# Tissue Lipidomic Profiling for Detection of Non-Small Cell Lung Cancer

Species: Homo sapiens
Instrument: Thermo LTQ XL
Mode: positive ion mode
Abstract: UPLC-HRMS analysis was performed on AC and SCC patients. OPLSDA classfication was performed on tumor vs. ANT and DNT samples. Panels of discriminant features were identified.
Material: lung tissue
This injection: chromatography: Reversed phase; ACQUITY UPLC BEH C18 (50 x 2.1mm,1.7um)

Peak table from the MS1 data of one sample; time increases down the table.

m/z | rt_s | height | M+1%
907.573 | 204 | 4.9e5 | -
469.386 | 204 | 4.4e5 | -
146.060 | 204 | 4.3e5 | -
549.415 | 205 | 1.7e6 | 41
464.431 | 205 | 1.1e6 | -
889.563 | 205 | 8.1e5 | -
398.232 | 205 | 7.8e5 | -
730.499 | 207 | 2.3e6 | -
776.541 | 207 | 2.2e6 | 39
510.488 | 207 | 1.3e6 | 33
743.549 | 207 | 1.2e6 | 64
571.397 | 207 | 9.3e5 | -
531.404 | 207 | 9.3e5 | -
392.288 | 207 | 5.2e5 | -
573.413 | 207 | 5.1e5 | -
886.615 | 207 | 5.1e5 | -
878.548 | 207 | 4.8e5 | -
789.511 | 207 | 4.4e5 | -
533.420 | 207 | 4.1e5 | -
629.476 | 207 | 3.8e5 | -
625.409 | 208 | 3.5e6 | 39
740.527 | 208 | 3.1e6 | -
683.462 | 208 | 2.5e6 | -
724.535 | 208 | 2.1e6 | -
647.392 | 208 | 8.0e5 | -
855.558 | 208 | 6.4e5 | -
815.626 | 208 | 4.5e5 | -
251.185 | 208 | 4.4e5 | -
706.497 | 208 | 4.4e5 | -
272.258 | 208 | 4.2e5 | -
902.611 | 208 | 4.2e5 | -
830.553 | 209 | 4.4e6 | 52
774.526 | 209 | 3.5e6 | -
445.367 | 209 | 1.4e6 | -
862.554 | 209 | 8.9e5 | 42
884.541 | 209 | 7.7e5 | -
446.371 | 209 | 6.9e5 | -
173.117 | 209 | 6.6e5 | -
420.405 | 209 | 5.6e5 | -
727.554 | 211 | 1.5e6 | -
500.467 | 211 | 5.0e5 | -
647.512 | 212 | 4.8e6 | 39
563.430 | 212 | 4.6e6 | 36
670.467 | 212 | 4.4e6 | 37
545.420 | 212 | 4.2e6 | 35
102.092 | 212 | 4.2e6 | -
826.557 | 212 | 9.8e5 | -
279.159 | 212 | 8.6e5 | -
547.519 | 212 | 7.8e5 | -
621.484 | 212 | 7.5e5 | -
590.454 | 212 | 6.0e5 | -
519.368 | 212 | 6.0e5 | -
727.476 | 212 | 5.9e5 | 72
493.349 | 212 | 5.8e5 | -
664.514 | 212 | 5.5e5 | -
436.415 | 212 | 5.3e5 | -
416.365 | 212 | 4.7e5 | -
668.452 | 212 | 4.7e5 | -
403.186 | 212 | 4.3e5 | -
780.516 | 213 | 4.6e6 | 53
585.412 | 213 | 3.5e6 | 44
742.545 | 213 | 2.9e6 | -
580.456 | 213 | 1.1e6 | 38
653.440 | 213 | 9.1e5 | -
327.253 | 213 | 8.5e5 | -
193.159 | 213 | 4.3e5 | -
608.494 | 213 | 3.9e5 | -
488.394 | 214 | 3.0e6 | 38
813.547 | 214 | 3.0e6 | -
877.541 | 214 | 4.8e5 | -
768.516 | 214 | 4.3e5 | -
601.519 | 214 | 4.2e5 | -
277.216 | 214 | 3.6e5 | -
846.548 | 215 | 2.3e6 | 58
901.543 | 215 | 1.5e6 | 50
786.527 | 215 | 1.5e6 | 50
741.530 | 215 | 1.4e6 | -
191.070 | 215 | 4.3e5 | -
834.526 | 215 | 3.6e5 | -
780.553 | 216 | 4.9e6 | 56
494.493 | 216 | 1.3e6 | -
936.580 | 216 | 6.6e5 | -
862.611 | 216 | 5.8e5 | -
680.480 | 216 | 4.5e5 | -
762.506 | 218 | 3.6e6 | 53
658.526 | 218 | 2.7e6 | 51
802.522 | 218 | 1.6e6 | 55
885.548 | 218 | 1.2e6 | 63
725.541 | 218 | 1.1e6 | -
625.519 | 218 | 6.3e5 | -
388.270 | 218 | 5.2e5 | -
885.602 | 218 | 4.4e5 | -
688.485 | 218 | 4.2e5 | -
142.123 | 218 | 4.2e5 | -
592.470 | 219 | 4.1e6 | 38
352.357 | 219 | 1.9e6 | 27
775.531 | 219 | 1.6e6 | -
650.475 | 219 | 1.5e6 | 44
600.556 | 219 | 1.1e6 | -
806.530 | 219 | 1.1e6 | 50
826.523 | 219 | 1.1e6 | 53
463.378 | 219 | 8.4e5 | -
689.691 | 219 | 5.6e5 | -
881.570 | 219 | 4.5e5 | -
350.341 | 219 | 4.2e5 | -
566.454 | 221 | 2.8e6 | 39
804.574 | 221 | 2.8e6 | 43
786.562 | 221 | 2.1e6 | 50
810.526 | 221 | 1.5e6 | 52
104.107 | 221 | 1.5e6 | -
689.497 | 221 | 1.2e6 | -
746.508 | 221 | 9.7e5 | -
823.630 | 221 | 7.8e5 | -
607.493 | 221 | 7.4e5 | -
575.431 | 221 | 5.0e5 | -
810.563 | 222 | 1.8e6 | -
663.481 | 222 | 1.2e6 | 57
711.480 | 222 | 1.1e6 | -
682.524 | 222 | 1.0e6 | 46
548.407 | 222 | 7.7e5 | -
612.163 | 222 | 7.4e5 | 57
485.360 | 222 | 7.0e5 | -
786.491 | 222 | 6.1e5 | -
522.392 | 222 | 6.0e5 | -
860.543 | 222 | 5.7e5 | 87
789.520 | 222 | 5.0e5 | -
633.508 | 222 | 4.2e5 | -
823.529 | 222 | 4.0e5 | -
589.483 | 222 | 4.0e5 | -
729.492 | 223 | 2.2e6 | -
758.569 | 223 | 2.1e6 | 50
828.573 | 223 | 1.3e6 | 55
698.515 | 223 | 1.0e6 | 63
706.525 | 223 | 1.0e6 | -
684.539 | 223 | 1.0e6 | 61
687.481 | 223 | 9.0e5 | -
419.352 | 223 | 7.3e5 | -
782.568 | 224 | 5.2e6 | 50
556.530 | 224 | 4.7e6 | 40
642.530 | 224 | 3.4e6 | 49
669.471 | 224 | 6.2e5 | -
981.603 | 224 | 5.4e5 | -
144.175 | 224 | 3.8e5 | -
605.477 | 226 | 1.8e6 | 43
638.418 | 226 | 8.5e5 | -
690.503 | 226 | 8.5e5 | -
498.488 | 226 | 8.2e5 | -
726.506 | 226 | 6.0e5 | -
712.485 | 226 | 5.6e5 | -
632.633 | 226 | 3.7e5 | -
800.541 | 227 | 5.5e6 | 44
538.483 | 227 | 3.6e6 | 36
747.503 | 227 | 2.3e6 | -
671.488 | 227 | 1.8e6 | 54
846.615 | 227 | 1.0e6 | -
200.164 | 227 | 1.0e6 | -
788.578 | 227 | 9.5e5 | 46
623.486 | 227 | 6.8e5 | -
516.272 | 227 | 6.1e5 | -
507.404 | 227 | 5.7e5 | -
647.486 | 228 | 4.3e6 | 38
809.588 | 228 | 1.6e6 | -
760.488 | 228 | 6.9e5 | -
598.505 | 228 | 5.1e5 | -
467.373 | 228 | 4.0e5 | -
385.350 | 229 | 4.7e6 | 18
618.486 | 229 | 9.7e5 | 50
728.560 | 229 | 6.5e5 | -
750.565 | 229 | 5.2e5 | -
138.103 | 229 | 4.6e5 | -
761.551 | 229 | 4.4e5 | -
125.986 | 229 | 3.9e5 | -
683.557 | 229 | 3.9e5 | -
444.424 | 229 | 3.9e5 | -
726.551 | 230 | 3.4e6 | -
836.543 | 230 | 2.3e6 | 64
870.620 | 230 | 1.1e6 | -
368.389 | 230 | 8.8e5 | -
735.565 | 230 | 7.8e5 | -
562.520 | 230 | 6.9e5 | -
428.385 | 230 | 6.5e5 | -
852.550 | 230 | 4.6e5 | -
847.621 | 230 | 4.0e5 | -
668.545 | 231 | 1.7e6 | 46
808.547 | 231 | 1.1e6 | 54
801.505 | 231 | 9.8e5 | -
819.517 | 231 | 8.3e5 | -
770.613 | 231 | 4.8e5 | -
632.496 | 231 | 4.2e5 | -
804.514 | 231 | 4.2e5 | -
770.571 | 231 | 4.0e5 | -
239.149 | 231 | 3.7e5 | -
423.307 | 231 | 3.7e5 | -
707.507 | 231 | 3.7e5 | -
293.211 | 231 | 3.6e5 | -
715.512 | 233 | 5.7e6 | -
731.508 | 233 | 5.3e6 | 52
711.495 | 233 | 5.0e6 | 33
645.470 | 233 | 4.4e6 | 43
640.515 | 233 | 3.8e6 | 47
748.527 | 233 | 2.6e6 | 44
698.500 | 233 | 1.7e6 | 42
675.422 | 233 | 1.1e6 | 63
429.404 | 233 | 1.1e6 | -
684.484 | 233 | 1.1e6 | -
415.389 | 233 | 8.5e5 | -
712.517 | 233 | 7.6e5 | -
736.570 | 233 | 6.8e5 | -
661.443 | 233 | 6.6e5 | 43
414.431 | 233 | 6.6e5 | -
428.337 | 233 | 5.2e5 | -
681.542 | 233 | 4.2e5 | -
691.396 | 235 | 5.5e5 | -
676.490 | 235 | 4.6e5 | -
718.530 | 235 | 4.5e5 | -
699.544 | 235 | 4.3e5 | -
104.071 | 235 | 3.8e5 | -
175.148 | 235 | 3.6e5 | -
866.589 | 236 | 2.4e6 | 52
614.500 | 236 | 7.9e5 | -
591.425 | 236 | 6.3e5 | -
687.457 | 236 | 5.7e5 | -
308.295 | 236 | 4.2e5 | -
666.530 | 237 | 2.9e6 | 47
848.578 | 237 | 2.8e6 | 62
776.232 | 237 | 1.1e6 | -
615.500 | 237 | 6.8e5 | -
767.578 | 237 | 5.5e5 | -
696.484 | 237 | 4.7e5 | -
661.527 | 238 | 3.4e6 | 51
448.391 | 238 | 2.4e6 | 36
647.423 | 238 | 9.8e5 | 62
830.450 | 238 | 9.3e5 | 44
813.583 | 239 | 6.1e5 | -
796.627 | 239 | 5.5e5 | -
877.598 | 239 | 4.5e5 | -
729.466 | 241 | 1.5e6 | 46
752.522 | 241 | 1.4e6 | -
674.505 | 241 | 1.3e6 | -
600.556 | 241 | 6.0e5 | -
718.500 | 241 | 5.8e5 | -
722.556 | 241 | 5.2e5 | -
751.583 | 241 | 4.6e5 | -
104.115 | 241 | 3.6e5 | -
691.513 | 242 | 4.5e6 | 45
821.599 | 242 | 2.0e6 | 26
749.566 | 242 | 1.1e6 | -
747.477 | 242 | 6.8e5 | -
361.273 | 242 | 6.2e5 | -
489.405 | 242 | 5.8e5 | -
516.272 | 242 | 4.2e5 | -
886.554 | 243 | 5.2e5 | -
753.526 | 244 | 6.4e5 | -
856.542 | 244 | 4.2e5 | -
383.330 | 245 | 2.1e6 | 21
777.507 | 245 | 7.5e5 | -
762.598 | 245 | 5.7e5 | -
871.624 | 245 | 5.3e5 | -
632.633 | 245 | 4.5e5 | -
832.606 | 245 | 4.2e5 | -
700.549 | 245 | 3.7e5 | -
719.569 | 246 | 3.7e6 | 51
828.550 | 246 | 1.1e6 | 47
795.515 | 246 | 7.1e5 | -
731.738 | 248 | 1.7e6 | 64
703.707 | 248 | 1.3e6 | 55
872.565 | 248 | 1.2e6 | 57
924.559 | 248 | 6.3e5 | -
634.480 | 248 | 6.2e5 | -
588.535 | 248 | 6.1e5 | -
103.095 | 248 | 3.9e5 | -
209.081 | 248 | 3.9e5 | -
705.723 | 250 | 3.0e6 | 60
608.465 | 250 | 2.8e6 | 36
679.707 | 250 | 1.7e6 | 44
687.542 | 250 | 1.6e6 | 41
242.248 | 250 | 5.9e5 | -
381.384 | 250 | 4.7e5 | -
125.000 | 250 | 4.1e5 | -
337.273 | 251 | 3.2e6 | 26
850.595 | 251 | 2.6e6 | -
846.562 | 251 | 1.8e6 | 50
677.691 | 251 | 1.7e6 | 48
868.605 | 251 | 1.6e6 | 54
582.545 | 251 | 1.2e6 | 35
865.576 | 251 | 1.1e6 | -
726.506 | 251 | 4.3e5 | -
818.654 | 251 | 3.6e5 | -
760.583 | 252 | 1.4e6 | 51
712.566 | 252 | 5.8e5 | -
229.199 | 252 | 5.3e5 | -
701.522 | 252 | 4.7e5 | -
209.154 | 252 | 3.6e5 | -
843.654 | 253 | 3.0e6 | 47
820.547 | 253 | 2.1e6 | 52
691.538 | 253 | 1.2e6 | -
878.569 | 253 | 8.6e5 | 54
832.510 | 253 | 6.8e5 | -
412.415 | 253 | 4.6e5 | -
671.488 | 254 | 1.7e6 | -
894.598 | 254 | 1.6e6 | 46
215.164 | 254 | 6.0e5 | -
572.524 | 254 | 4.7e5 | -
771.514 | 255 | 1.7e6 | -
712.527 | 255 | 9.1e5 | -
735.495 | 255 | 8.3e5 | 59
286.238 | 255 | 6.1e5 | -
624.519 | 255 | 5.4e5 | -
788.543 | 257 | 3.8e6 | 39
753.503 | 257 | 2.2e6 | -
534.485 | 257 | 1.1e6 | 45
776.542 | 257 | 8.9e5 | 52
158.117 | 257 | 8.4e5 | -
702.506 | 257 | 8.3e5 | -
676.586 | 257 | 7.1e5 | 52
526.483 | 257 | 7.0e5 | -
793.499 | 257 | 4.8e5 | -
283.263 | 257 | 3.7e5 | -
758.532 | 258 | 3.1e6 | 45
827.658 | 258 | 1.2e6 | 51
128.124 | 258 | 7.4e5 | -
556.510 | 258 | 4.8e5 | -
697.502 | 259 | 1.6e6 | -
275.258 | 259 | 9.4e5 | -
698.568 | 259 | 7.0e5 | 60
736.528 | 259 | 6.1e5 | -
266.173 | 259 | 5.6e5 | -
388.254 | 259 | 4.1e5 | -
230.175 | 259 | 3.6e5 | -
717.553 | 260 | 2.8e6 | 52
650.534 | 260 | 1.1e6 | 56
900.559 | 260 | 1.0e6 | 53
423.306 | 260 | 4.4e5 | -
462.147 | 260 | 3.9e5 | -
344.228 | 260 | 3.5e5 | -
653.441 | 262 | 2.1e6 | 47
729.491 | 262 | 1.2e6 | 50
724.533 | 262 | 9.7e5 | -
752.581 | 262 | 9.6e5 | 46
690.530 | 262 | 4.9e5 | -
749.566 | 262 | 4.9e5 | -
244.191 | 262 | 4.8e5 | -
814.594 | 262 | 4.3e5 | -
144.175 | 262 | 3.9e5 | -
858.585 | 263 | 4.8e6 | 49
676.521 | 263 | 9.9e5 | -
747.506 | 263 | 9.0e5 | -
695.485 | 263 | 8.2e5 | -
684.483 | 263 | 5.4e5 | -
205.086 | 263 | 3.9e5 | -
626.535 | 263 | 3.7e5 | -
778.537 | 264 | 4.5e6 | 49
711.494 | 264 | 1.6e6 | 38
654.530 | 264 | 4.6e5 | -
343.295 | 264 | 4.3e5 | -
788.578 | 264 | 4.1e5 | -
205.068 | 264 | 3.9e5 | -
170.117 | 266 | 4.8e5 | -
546.488 | 266 | 3.5e5 | -
864.573 | 267 | 2.2e6 | -
858.482 | 267 | 1.4e6 | 60
635.524 | 267 | 5.7e5 | -
883.531 | 267 | 4.3e5 | -
528.498 | 268 | 4.1e6 | 38
825.646 | 268 | 3.8e6 | -
496.508 | 268 | 2.5e6 | 34
698.500 | 268 | 2.0e6 | -
155.107 | 268 | 5.4e5 | -
533.420 | 268 | 5.2e5 | -
340.293 | 268 | 4.5e5 | -
701.531 | 268 | 4.2e5 | -
109.102 | 268 | 4.0e5 | -
219.174 | 268 | 3.6e5 | -
516.426 | 269 | 3.5e6 | 35
870.597 | 269 | 3.0e6 | 51
521.381 | 269 | 1.1e6 | 36
737.578 | 269 | 5.6e5 | -
355.284 | 269 | 5.3e5 | -
432.238 | 269 | 4.5e5 | -
876.555 | 270 | 1.3e6 | 57
507.404 | 270 | 7.5e5 | -
859.531 | 270 | 5.5e5 | -
647.486 | 271 | 2.6e6 | 43
874.580 | 271 | 2.4e6 | 59
642.531 | 271 | 2.2e6 | -
686.556 | 271 | 1.9e6 | 46
826.648 | 271 | 1.9e6 | -
464.446 | 271 | 1.5e6 | 32
504.438 | 271 | 8.7e5 | -
251.200 | 271 | 4.9e5 | -
327.253 | 271 | 4.4e5 | -
482.456 | 273 | 1.4e6 | 34
865.590 | 273 | 1.3e6 | -
790.533 | 273 | 8.1e5 | -
168.883 | 273 | 6.0e5 | -
385.273 | 273 | 5.9e5 | -
600.507 | 273 | 5.7e5 | -
1039.639 | 273 | 5.6e5 | -
687.458 | 273 | 4.4e5 | -
554.514 | 274 | 7.5e5 | -
